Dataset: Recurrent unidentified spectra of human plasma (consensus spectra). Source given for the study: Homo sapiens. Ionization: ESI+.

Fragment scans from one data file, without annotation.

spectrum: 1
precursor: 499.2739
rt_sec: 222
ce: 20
mz_values: [499.2738]
intensity_values: [100.0]

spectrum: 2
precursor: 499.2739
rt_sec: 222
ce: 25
mz_values: [371.2265,499.2738]
intensity_values: [1.3,100.0]

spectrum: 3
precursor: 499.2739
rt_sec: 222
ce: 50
mz_values: [154.0863,200.1370,237.1210,266.1476,285.1422,297.1896,328.1843,353.2160,371.2264,372.2296,425.2370,481.2633,499.2737]
intensity_values: [5.2,6.1,8.1,3.8,4.0,13.5,20.1,5.3,100.0,10.6,8.7,4.9,73.4]

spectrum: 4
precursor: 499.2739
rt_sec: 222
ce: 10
mz_values: [499.2738]
intensity_values: [100.0]

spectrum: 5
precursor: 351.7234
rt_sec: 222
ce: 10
mz_values: [172.0967,342.7183,351.7234]
intensity_values: [0.7,0.6,100.0]

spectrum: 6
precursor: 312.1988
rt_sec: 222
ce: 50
mz_values: [55.0543,82.0652,99.0680,110.0601,110.0713,110.0965,118.0863,126.0914,153.1023,154.0863,155.0896,172.0968,196.1445,197.1285,270.1813]
intensity_values: [4.1,11.2,4.9,8.9,3.3,11.7,10.1,9.5,5.8,100.0,7.9,17.5,8.7,28.3,3.3]

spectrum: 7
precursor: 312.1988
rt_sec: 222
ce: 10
mz_values: [154.0863,172.0969,193.1259,230.1443,263.8410,306.1955,312.1986]
intensity_values: [0.5,5.7,1.4,4.5,0.6,1.5,100.0]

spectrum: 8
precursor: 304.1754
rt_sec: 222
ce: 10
mz_values: [245.1019,304.1753]
intensity_values: [1.2,100.0]

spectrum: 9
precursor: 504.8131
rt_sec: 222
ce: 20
mz_values: [114.0664,172.0969,263.1601,264.1636,373.7363,374.2376,419.2679,419.7696,459.2818,504.8128]
intensity_values: [2.6,13.2,17.0,1.6,5.5,1.4,9.6,2.8,1.8,100.0]

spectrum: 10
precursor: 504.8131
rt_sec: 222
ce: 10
mz_values: [114.0663,504.8129]
intensity_values: [1.6,100.0]

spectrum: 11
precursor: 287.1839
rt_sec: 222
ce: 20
mz_values: [154.0864,172.0970,173.1003,184.1208,189.1235,193.1260,196.1447,197.1286,214.1552,278.1789,287.1841]
intensity_values: [31.0,100.0,6.6,3.6,7.7,3.7,4.6,3.1,7.6,11.2,43.1]

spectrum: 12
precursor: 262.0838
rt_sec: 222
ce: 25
mz_values: [218.0940,219.0974]
intensity_values: [100.0,10.3]

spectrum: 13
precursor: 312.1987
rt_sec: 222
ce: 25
mz_values: [118.0863,154.0862,155.0896,172.0968,173.1002,184.1206,196.1445,197.1285,214.1551,221.1391,230.1442,251.1734,263.1601,270.1812,288.1917,305.2183]
intensity_values: [3.8,70.0,5.7,100.0,7.9,12.3,8.8,23.6,5.8,5.6,11.4,4.6,9.8,10.7,26.4,4.3]

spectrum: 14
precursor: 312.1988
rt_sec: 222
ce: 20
mz_values: [154.0863,172.0969,173.1003,184.1207,193.1260,196.1445,197.1286,214.1551,221.1391,230.1443,263.1602,263.8409,264.1756,270.1813,288.1918,305.2184,306.1952]
intensity_values: [36.2,100.0,8.2,15.0,9.7,4.7,10.5,5.1,8.6,32.8,9.8,10.6,4.5,5.9,21.3,3.0,3.0]

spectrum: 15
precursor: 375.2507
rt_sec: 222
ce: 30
mz_values: [72.0792,80.9464,82.9434,84.9581,86.0949,90.9750,154.0852,172.0957,226.8925,230.9155,249.1090,254.8877,264.8723,282.8828,333.1505,333.8514,335.1667,375.2504]
intensity_values: [2.5,7.7,2.6,1.1,1.1,1.3,2.8,1.2,1.8,1.7,1.7,1.8,2.2,1.6,1.3,1.7,5.0,100.0]

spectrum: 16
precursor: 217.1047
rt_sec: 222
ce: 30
mz_values: [56.9649,70.0652,71.0492,72.0809,84.0808,84.9597,86.0964,91.0542,105.0699,112.0756,114.9716,126.0913,149.0121,167.0226,171.1127,198.1125,200.1282,217.1047]
intensity_values: [3.7,1.8,0.9,4.1,1.5,2.0,1.9,1.4,1.1,0.9,1.3,2.6,2.4,1.0,0.9,2.9,3.6,100.0]

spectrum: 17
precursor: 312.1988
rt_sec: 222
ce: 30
mz_values: [110.0966,118.0863,135.1127,154.0863,155.0896,172.0968,173.1003,184.1205,196.1445,197.1285,198.1320,214.1551,251.1735,263.1602,266.1862,270.1813,288.1918,305.2184]
intensity_values: [5.0,7.5,3.7,100.0,8.2,85.9,6.1,6.3,12.7,37.0,3.6,5.5,3.6,6.7,3.8,12.9,20.3,3.8]

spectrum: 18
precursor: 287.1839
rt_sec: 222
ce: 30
mz_values: [142.1101,153.1024,154.0863,155.0896,171.1129,172.0969,173.1003,184.1206,193.1260,196.1446,197.1286,213.1713,214.1552,231.1818,232.1658,239.1867,257.1974]
intensity_values: [3.7,3.4,100.0,6.3,9.2,87.3,5.5,13.9,3.4,30.4,13.7,4.3,16.7,3.4,3.3,3.4,4.1]

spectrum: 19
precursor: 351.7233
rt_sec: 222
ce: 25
mz_values: [154.0862,155.0896,171.1128,172.0968,173.1002,184.1205,197.1285,215.1390,221.1490,245.1496,263.1601,266.1786,279.1864,288.1918,288.6934,315.1969,342.7181,351.7233]
intensity_values: [45.9,3.2,5.3,100.0,7.6,8.1,7.1,6.8,4.1,3.5,21.0,12.5,21.7,17.5,3.5,6.0,8.3,43.8]

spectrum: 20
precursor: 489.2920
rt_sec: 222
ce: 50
mz_values: [126.0913,136.0757,148.0968,153.1022,154.0862,155.0894,171.1127,172.0968,196.1444,197.1284]
intensity_values: [3.6,3.2,5.2,4.4,100.0,5.5,3.3,10.4,9.8,7.3]

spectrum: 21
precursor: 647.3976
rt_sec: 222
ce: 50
mz_values: [82.0654,110.0966,118.0865,126.0915,153.1022,154.0864,155.0897,171.1129,172.0969,196.1445,197.1285,214.1551,270.1813,367.2339]
intensity_values: [3.1,16.6,5.7,4.1,5.2,100.0,3.3,9.7,49.0,20.2,47.3,5.9,4.0,4.9]

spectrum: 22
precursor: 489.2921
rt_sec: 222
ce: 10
mz_values: [301.1756,342.2017,489.2915]
intensity_values: [1.7,2.2,100.0]

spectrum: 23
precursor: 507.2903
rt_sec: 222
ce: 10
mz_values: [506.4934,507.2901,507.4962]
intensity_values: [5.4,100.0,2.1]

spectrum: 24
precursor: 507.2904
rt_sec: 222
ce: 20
mz_values: [172.0965,507.2902]
intensity_values: [1.1,100.0]

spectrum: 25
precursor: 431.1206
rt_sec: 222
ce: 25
mz_values: [80.9478,90.9766,98.9842,110.0712,158.9640,165.0907,208.9528,226.9514,301.0457,310.1004,317.9949,342.0726,344.0883,345.0915,431.1203]
intensity_values: [1.2,1.9,4.0,1.0,3.1,1.9,1.2,3.6,1.6,3.8,1.4,2.2,32.7,4.9,100.0]

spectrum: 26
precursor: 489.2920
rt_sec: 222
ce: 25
mz_values: [148.0967,154.0861,172.0967,301.1754,324.1916,342.2021,343.2054,489.2916]
intensity_values: [7.2,17.8,4.0,6.8,3.8,100.0,11.0,23.2]

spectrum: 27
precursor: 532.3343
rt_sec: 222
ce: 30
mz_values: [154.0861,171.1127,172.0968,189.1232,191.1390,197.1284,215.1390,217.1547,270.1812,288.1918,324.1922,342.2022,343.2053,361.2444,367.2331,385.2444,514.3239,532.3340]
intensity_values: [67.5,5.4,20.4,7.2,19.7,15.8,13.7,6.1,14.5,14.5,6.9,100.0,8.4,11.2,11.3,4.9,5.9,90.0]

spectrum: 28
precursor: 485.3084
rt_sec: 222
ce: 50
mz_values: [99.0917,110.0964,126.0913,127.0866,153.1022,154.0862,155.0895,171.1127,172.0968,196.1445,197.1285,215.1390]
intensity_values: [3.6,5.3,3.6,36.6,7.9,100.0,3.3,19.3,11.3,9.0,15.9,3.5]

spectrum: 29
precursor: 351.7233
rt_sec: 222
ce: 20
mz_values: [154.0862,172.0968,173.1004,197.1286,215.1391,221.1491,230.1443,263.1602,266.1787,279.1865,279.6892,288.1917,288.6938,315.1971,315.6984,342.7181,351.7234]
intensity_values: [8.5,43.3,2.7,1.6,4.3,1.4,1.4,14.3,9.4,9.2,2.2,7.7,1.7,5.3,1.5,6.2,100.0]

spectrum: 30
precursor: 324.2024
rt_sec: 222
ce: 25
mz_values: [80.9467,154.0854,172.0960,173.0994,192.0802,196.1114,196.1437,197.1278,214.1543,263.1599,264.9877,278.8205,278.8874,288.1916,305.2182,324.2040]
intensity_values: [7.3,39.1,100.0,6.8,6.0,3.9,5.0,7.0,5.9,10.4,5.7,3.8,4.8,7.2,6.9,11.9]

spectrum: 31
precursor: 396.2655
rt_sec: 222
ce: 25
mz_values: [102.0914,154.0862,171.1128,172.0968,173.1002,197.1285,215.1390,288.1913,293.2017,302.2073,302.7087,305.6998,356.7334,365.7388,366.2404,387.2603,387.7619,396.2666]
intensity_values: [7.5,53.6,8.2,77.9,7.1,12.1,24.6,6.2,9.9,100.0,24.9,4.7,6.1,47.5,19.8,47.5,17.7,23.6]

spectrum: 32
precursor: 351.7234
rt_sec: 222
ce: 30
mz_values: [100.0757,118.0863,154.0863,155.0896,171.1128,172.0968,173.1002,184.1206,196.1446,197.1285,214.1550,215.1391,221.1488,263.1602,266.1786,279.1863,288.1919,351.7234]
intensity_values: [4.1,4.3,79.3,5.9,7.3,100.0,7.5,22.0,5.0,12.7,4.7,5.9,6.1,15.5,5.1,4.3,6.8,4.7]

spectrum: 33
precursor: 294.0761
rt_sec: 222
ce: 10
mz_values: [253.0493,271.0599,272.0634,289.0705]
intensity_values: [9.3,100.0,4.5,27.2]

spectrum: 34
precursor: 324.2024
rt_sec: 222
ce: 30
mz_values: [80.9467,84.9586,93.0356,154.0854,172.0960,192.0802,196.1114,196.1438,197.1277,214.1542,240.9096,252.8729,263.1594,264.9879,270.1810,278.8204,288.1917,305.2183]
intensity_values: [16.1,7.7,5.5,77.1,100.0,13.5,7.3,11.1,17.0,8.2,5.6,7.7,8.0,8.6,6.3,7.6,9.4,7.5]

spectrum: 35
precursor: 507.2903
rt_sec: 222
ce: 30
mz_values: [154.0860,171.1128,172.0967,197.1282,215.1387,250.2527,280.2632,387.9783,488.4826,507.2901]
intensity_values: [4.6,0.8,3.1,1.7,1.9,1.6,0.9,0.9,1.3,100.0]

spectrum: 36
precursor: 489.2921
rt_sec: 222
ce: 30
mz_values: [148.0967,154.0862,171.1126,172.0968,189.1233,196.1440,197.1282,214.1550,301.1759,324.1916,342.2021,343.2057,489.2916]
intensity_values: [11.3,59.7,3.9,7.9,7.1,3.8,3.3,3.0,3.5,9.7,100.0,10.6,6.1]

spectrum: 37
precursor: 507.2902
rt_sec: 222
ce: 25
mz_values: [154.0858,172.0964,215.1392,488.4821,507.2900]
intensity_values: [0.7,1.3,0.9,0.6,100.0]

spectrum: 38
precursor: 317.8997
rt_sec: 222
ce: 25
mz_values: [84.9599,222.8987,226.8937,236.8782,240.9094,246.8076,248.9008,253.8808,254.8888,264.8181,266.9119,272.8548,274.8025,276.8735,294.8673,294.8840,298.8235,308.8080]
intensity_values: [31.5,35.9,41.1,57.9,55.5,94.4,73.0,50.0,79.9,36.9,47.9,40.9,40.6,30.8,46.6,29.0,45.5,100.0]

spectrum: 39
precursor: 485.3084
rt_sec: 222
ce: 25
mz_values: [127.0864,154.0861,171.1128,172.0967,214.1549,215.1388,232.1656,254.1499,296.1949,297.1924,314.2185,342.2021,367.9473,385.2445,385.9575,424.2554,467.2979,485.3107]
intensity_values: [10.6,19.8,23.6,12.4,10.8,7.5,14.1,5.6,6.6,9.5,25.8,9.2,5.2,43.7,11.8,9.5,18.5,100.0]

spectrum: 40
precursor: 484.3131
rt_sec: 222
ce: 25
mz_values: [127.0866,154.0863,171.1128,172.0969,197.1280,214.1550,215.1390,232.1653,296.1951,297.1922,314.2187,342.2021,385.2443,385.9569,403.9597,424.2559,467.2975,484.3129]
intensity_values: [5.0,8.4,11.3,6.0,2.8,5.6,3.3,6.5,2.2,3.8,10.7,4.7,20.0,5.0,2.1,4.1,9.9,100.0]

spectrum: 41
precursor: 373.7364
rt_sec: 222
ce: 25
mz_values: [154.0861,155.0895,172.0967,173.1003,185.1282,197.1284,215.1390,216.1425,227.1391,245.1495,251.1734,263.1601,270.1811,288.1916,300.7070,361.2446,364.2392,364.7306]
intensity_values: [65.7,4.5,53.2,3.9,4.4,37.9,100.0,7.8,4.9,8.3,4.8,13.2,24.5,26.4,7.1,16.1,5.8,6.8]

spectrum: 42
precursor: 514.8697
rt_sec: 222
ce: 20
mz_values: [88.0389,181.0604,199.0710,207.0973,217.0816,218.0853,245.0765,246.0802,316.1137]
intensity_values: [6.5,10.2,9.9,3.1,83.1,6.5,100.0,8.5,12.8]

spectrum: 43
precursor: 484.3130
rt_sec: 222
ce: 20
mz_values: [154.0859,171.1126,172.0964,214.1547,215.1386,296.1961,314.2185,342.2021,385.2443,385.9566,424.2550,435.6940,467.2976,484.3131]
intensity_values: [1.3,1.8,1.9,1.4,1.2,1.4,1.3,1.7,7.9,3.7,2.0,0.9,4.7,100.0]

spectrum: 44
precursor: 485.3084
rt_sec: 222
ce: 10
mz_values: [385.9579,483.2930,483.3290,485.3087]
intensity_values: [1.5,2.7,1.2,100.0]

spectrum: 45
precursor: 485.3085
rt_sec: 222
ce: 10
mz_values: [484.2742,485.2783,485.3088,485.3490,485.3550]
intensity_values: [5.8,3.7,100.0,1.3,3.5]

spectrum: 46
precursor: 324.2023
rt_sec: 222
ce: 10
mz_values: [80.9464,172.0962,277.8507,278.8872,282.8562,282.9054,282.9308,282.9724,284.0575,300.8174,300.8713,300.9139,301.0589,301.8370,301.8633,301.9012,301.9238,324.2021]
intensity_values: [1.6,1.9,2.2,1.8,1.3,8.3,1.5,1.4,1.9,1.2,3.4,3.7,1.3,4.7,1.7,2.2,1.5,100.0]

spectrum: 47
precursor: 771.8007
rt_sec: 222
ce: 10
mz_values: [771.8002]
intensity_values: [100.0]

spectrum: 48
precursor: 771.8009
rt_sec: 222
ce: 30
mz_values: [88.0386,102.0542,110.0705,181.0601,189.0863,199.0707,207.0969,217.0813,225.0976,245.0763,246.0799,286.1029,316.1134,326.1453,327.1293,344.1560,373.1350,502.2262]
intensity_values: [4.3,5.4,56.4,10.3,7.4,10.2,7.4,62.7,5.7,100.0,7.0,7.1,17.7,5.8,4.9,11.5,8.9,5.0]

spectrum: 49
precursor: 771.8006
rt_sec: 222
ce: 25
mz_values: [110.0705,189.0863,207.0969,217.0812,245.0762,246.0798,286.1027,316.1133,344.1559,373.1349,460.1670,502.2255,614.2467,649.7655,650.2667,668.7551,762.7944,771.8004]
intensity_values: [37.7,6.6,11.7,45.5,100.0,6.8,7.2,26.7,21.0,15.7,7.4,9.2,7.8,12.2,6.7,6.9,7.4,35.7]

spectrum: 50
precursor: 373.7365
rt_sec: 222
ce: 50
mz_values: [82.0652,100.0758,110.0601,110.0965,118.0863,126.0914,154.0862,155.0895,172.0968,197.1285,198.1321,215.1390,270.1812]
intensity_values: [4.8,4.0,4.3,12.6,12.3,5.8,100.0,7.2,9.1,37.1,3.3,4.8,4.4]

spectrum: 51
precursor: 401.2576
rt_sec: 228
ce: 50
mz_values: [82.0652,100.0757,110.0601,110.0964,118.0863,126.0913,153.1022,154.0862,155.0895,171.1126,172.0968,173.1282,185.1283,196.1444,197.1284]
intensity_values: [4.3,4.6,4.1,6.2,8.1,4.5,6.3,100.0,6.9,5.5,16.2,4.3,6.7,10.0,19.8]

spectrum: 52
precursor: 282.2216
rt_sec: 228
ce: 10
mz_values: [89.0595,133.0857,177.1119,241.8836,259.8943,265.0232,282.2216]
intensity_values: [1.0,1.3,0.7,2.0,4.0,1.2,100.0]

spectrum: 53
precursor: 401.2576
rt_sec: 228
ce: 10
mz_values: [400.2542,400.3282,400.7445,400.7654,401.2579,401.3406]
intensity_values: [1.1,1.2,0.7,1.0,100.0,14.0]

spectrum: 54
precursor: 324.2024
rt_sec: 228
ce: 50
mz_values: [82.0653,110.0602,110.0966,118.0864,126.0914,153.1024,154.0863,155.0896,171.1129,172.0969,196.1446,197.1286]
intensity_values: [10.5,9.6,7.6,6.8,9.1,5.1,100.0,6.6,3.2,22.1,10.4,15.9]

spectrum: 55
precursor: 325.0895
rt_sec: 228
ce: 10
mz_values: [80.9471,149.0203,150.0544,261.0312,265.0227,278.8884,279.0414,283.0343,283.0599,283.9833,284.8925,302.0575,302.9032,325.0893]
intensity_values: [0.7,0.7,1.5,0.5,3.3,1.2,1.5,0.8,0.8,1.4,0.8,0.8,1.5,100.0]

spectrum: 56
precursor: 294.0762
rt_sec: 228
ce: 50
mz_values: [56.9644,84.0804,84.9594,102.9699,120.9806,243.0652,261.0759]
intensity_values: [20.0,3.1,100.0,28.7,16.6,6.2,3.6]

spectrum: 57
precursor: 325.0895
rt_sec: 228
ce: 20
mz_values: [80.9472,93.0360,135.0022,149.0202,150.0545,185.0414,193.0837,205.0013,242.9141,261.0312,265.0231,278.8884,279.0417,283.9837,325.0893]
intensity_values: [2.5,1.7,0.8,2.3,19.0,1.3,0.7,0.9,0.6,1.4,2.7,1.2,3.7,1.3,100.0]

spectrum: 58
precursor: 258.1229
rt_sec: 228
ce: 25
mz_values: [154.0863,157.0810,163.0810,172.0969,185.0942,194.0995,221.1048,227.1048,249.1179,258.1232]
intensity_values: [6.1,3.1,5.7,8.4,10.9,84.3,3.6,2.6,18.7,100.0]

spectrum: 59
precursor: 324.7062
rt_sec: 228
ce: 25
mz_values: [110.0965,118.0863,135.1127,154.0863,155.0896,172.0969,173.1002,197.1285,198.1319,221.1391,230.1443,243.1617,263.1601,270.1812,288.1918,288.6937,289.1951]
intensity_values: [4.5,6.6,5.5,76.4,5.3,100.0,8.3,40.9,3.6,8.7,18.6,8.0,13.2,22.8,60.4,5.1,6.1]

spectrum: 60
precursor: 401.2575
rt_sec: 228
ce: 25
mz_values: [154.0862,171.1127,172.0968,189.1232,197.1284,215.1391,245.1495,279.1864,292.2229,307.1992,328.7203,342.2022,343.2050,369.2497,383.3309,392.2527,392.7528,401.2577]
intensity_values: [26.5,5.4,18.5,3.4,4.7,4.5,10.9,15.0,3.5,3.6,3.6,38.4,6.0,13.1,4.2,8.0,3.6,100.0]

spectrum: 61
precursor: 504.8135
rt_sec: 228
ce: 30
mz_values: [154.0863,172.0968,173.1004,197.1286,263.1601,264.1636,288.1918,373.7364,374.2377,379.2551,419.2682,419.7695,459.2813,484.3128,504.8129]
intensity_values: [16.1,100.0,7.3,12.8,62.5,5.5,18.2,20.2,7.1,6.9,13.3,4.9,8.7,4.8,11.9]

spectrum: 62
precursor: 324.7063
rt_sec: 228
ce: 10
mz_values: [172.0968,173.1003,221.1390,230.1442,249.8275,279.8473,288.1917,320.2034,324.7061]
intensity_values: [7.9,0.9,0.5,13.2,1.5,1.1,1.1,0.8,100.0]

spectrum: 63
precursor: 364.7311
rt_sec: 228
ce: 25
mz_values: [154.0862,155.0896,172.0968,173.1002,197.1285,215.1390,216.1426,227.1391,245.1496,252.1708,270.1812,271.1849,288.1918,343.2339,344.2373,364.7360]
intensity_values: [68.5,4.9,100.0,6.7,33.6,95.5,8.4,6.9,22.7,4.3,58.5,6.3,18.9,31.1,4.6,3.7]

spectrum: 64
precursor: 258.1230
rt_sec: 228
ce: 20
mz_values: [154.0864,172.0969,185.0942,194.0995,221.1048,249.1180,258.1232]
intensity_values: [1.0,1.9,1.3,19.1,1.2,7.3,100.0]

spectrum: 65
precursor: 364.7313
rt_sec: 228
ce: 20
mz_values: [154.0863,172.0969,173.1002,197.1286,215.1390,216.1426,227.1392,245.1497,270.1813,271.1850,279.1865,288.1918,334.2049,343.2340,344.2374,364.7310]
intensity_values: [28.2,92.9,6.5,18.1,100.0,8.4,4.0,23.9,38.3,4.0,5.4,19.1,3.5,22.7,3.4,33.1]

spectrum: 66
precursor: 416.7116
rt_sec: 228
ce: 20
mz_values: [60.0446,86.0966,87.0555,102.0551,130.0500,131.0817,132.0850,147.0765,159.0765,160.0799,201.0872,259.0926,288.1188,303.1774,354.1666]
intensity_values: [9.7,7.5,3.4,10.3,5.7,93.5,4.4,18.1,100.0,4.8,5.8,3.6,10.8,19.7,3.3]

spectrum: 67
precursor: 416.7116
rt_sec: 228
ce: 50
mz_values: [60.0447,70.0654,84.0446,86.0966,87.0555,102.0551,112.0871,115.0867,130.0500,131.0817,147.0765,154.0864,158.0924,175.1190,197.1285,231.0976,286.1510,288.2032]
intensity_values: [61.0,40.4,45.8,51.7,34.9,37.8,19.4,15.1,14.1,100.0,10.9,15.0,12.0,14.9,14.0,11.8,15.5,12.1]

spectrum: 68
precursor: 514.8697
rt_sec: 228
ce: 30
mz_values: [84.0430,88.0379,102.0536,110.0699,171.0752,181.0597,189.0860,199.0703,207.0965,217.0809,218.0847,245.0759,246.0796,316.1132,344.1562,477.6993,497.2048,511.2022]
intensity_values: [7.4,13.6,14.9,26.6,4.2,28.6,7.3,19.1,7.6,100.0,8.1,64.5,5.8,4.3,4.7,4.3,5.0,4.3]

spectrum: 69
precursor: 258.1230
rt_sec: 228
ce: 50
mz_values: [56.9649,82.0652,118.0863,126.0626,135.0679,140.0601,141.0679,148.0757,153.1023,154.0758,154.0862,163.0810,166.0175,172.0969,184.0282,202.0388,209.0599,227.0705]
intensity_values: [18.1,15.1,12.2,13.9,73.0,24.1,35.5,14.4,14.4,57.2,100.0,91.1,19.7,18.0,63.7,13.6,11.0,14.4]

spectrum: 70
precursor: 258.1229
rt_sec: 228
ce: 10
mz_values: [257.2676,258.1232]
intensity_values: [1.4,100.0]

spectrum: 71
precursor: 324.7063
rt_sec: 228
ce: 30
mz_values: [110.0965,118.0864,135.1128,154.0863,155.0898,172.0968,173.1001,197.1285,198.1319,221.1390,230.1441,243.1618,263.1601,270.1813,288.1918,289.1954]
intensity_values: [7.5,9.2,5.4,100.0,7.1,77.5,6.0,56.6,5.9,4.2,4.0,4.3,8.0,23.1,37.8,4.3]

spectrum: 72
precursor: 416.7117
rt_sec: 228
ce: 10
mz_values: [131.0817,147.0764,159.0765,160.0798,263.2374,288.1191,303.1777,337.6771,376.1438,394.1542,407.7065,416.7113]
intensity_values: [11.0,16.9,41.7,1.5,1.3,8.9,7.2,7.3,3.1,2.8,1.9,100.0]

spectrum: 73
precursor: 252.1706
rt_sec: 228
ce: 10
mz_values: [206.1652,235.2057,252.1706]
intensity_values: [1.0,0.5,100.0]

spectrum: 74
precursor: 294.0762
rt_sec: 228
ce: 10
mz_values: [253.0496,271.0601,272.0637,289.0707]
intensity_values: [11.6,100.0,4.0,23.7]
